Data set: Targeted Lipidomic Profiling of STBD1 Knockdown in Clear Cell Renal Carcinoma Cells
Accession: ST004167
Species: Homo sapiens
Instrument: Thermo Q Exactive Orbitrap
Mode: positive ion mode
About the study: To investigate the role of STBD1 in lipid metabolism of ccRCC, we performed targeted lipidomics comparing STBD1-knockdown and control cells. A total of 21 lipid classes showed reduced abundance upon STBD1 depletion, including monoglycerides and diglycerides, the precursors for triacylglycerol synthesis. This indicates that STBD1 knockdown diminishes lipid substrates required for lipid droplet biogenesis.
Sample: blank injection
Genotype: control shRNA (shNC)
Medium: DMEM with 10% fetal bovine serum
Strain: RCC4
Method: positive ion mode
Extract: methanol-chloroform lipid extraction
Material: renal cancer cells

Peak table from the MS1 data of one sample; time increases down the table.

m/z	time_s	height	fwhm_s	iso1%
607.6026	1050	4.9e4	10	-
881.8744	1050	4.5e4	8	-
635.5982	1050	4.4e4	11	-
201.1486	1050	2.5e4	51	-
281.1748	1050	2.2e4	136	-
1028.9587	1052	1.1e5	8	88
1002.9434	1053	4.3e5	6	73
620.6136	1053	3.1e5	5	-
760.8280	1053	1.6e5	5	51
1066.9741	1053	6.1e4	10	76
1092.9910	1053	5.5e4	8	-
647.6345	1055	4.4e5	5	-
946.9176	1055	3.7e5	6	72
950.9122	1055	3.4e5	6	65
925.8568	1055	2.9e5	5	-
537.5246	1055	2.1e5	6	39
594.6557	1055	1.3e5	6	50
972.9334	1055	6.7e4	6	-
619.6035	1055	5.4e4	6	-
686.1980	1055	4.7e4	11	60
674.6540	1055	4.6e4	6	-
621.6186	1057	4.5e5	6	43
1042.9744	1057	3.3e5	8	79
565.5561	1057	2.9e5	6	39
608.6711	1057	2.0e5	10	43
630.6431	1057	8.3e4	6	102
624.6295	1057	3.2e4	70	-
1021.9144	1058	2.6e5	5	-
1087.0377	1058	5.1e4	10	82
615.4878	1058	3.7e4	214	-
691.6600	1060	1.6e5	5	-
1075.0366	1060	1.5e5	6	85
1049.0211	1060	1.3e5	5	-
1061.0206	1060	1.2e5	6	80
1032.9876	1060	1.1e5	6	-
1035.0038	1060	1.1e5	6	-
663.6292	1060	9.7e4	8	-
689.6449	1060	6.7e4	8	-
934.9168	1060	6.4e4	6	-
890.8909	1061	2.7e5	5	64
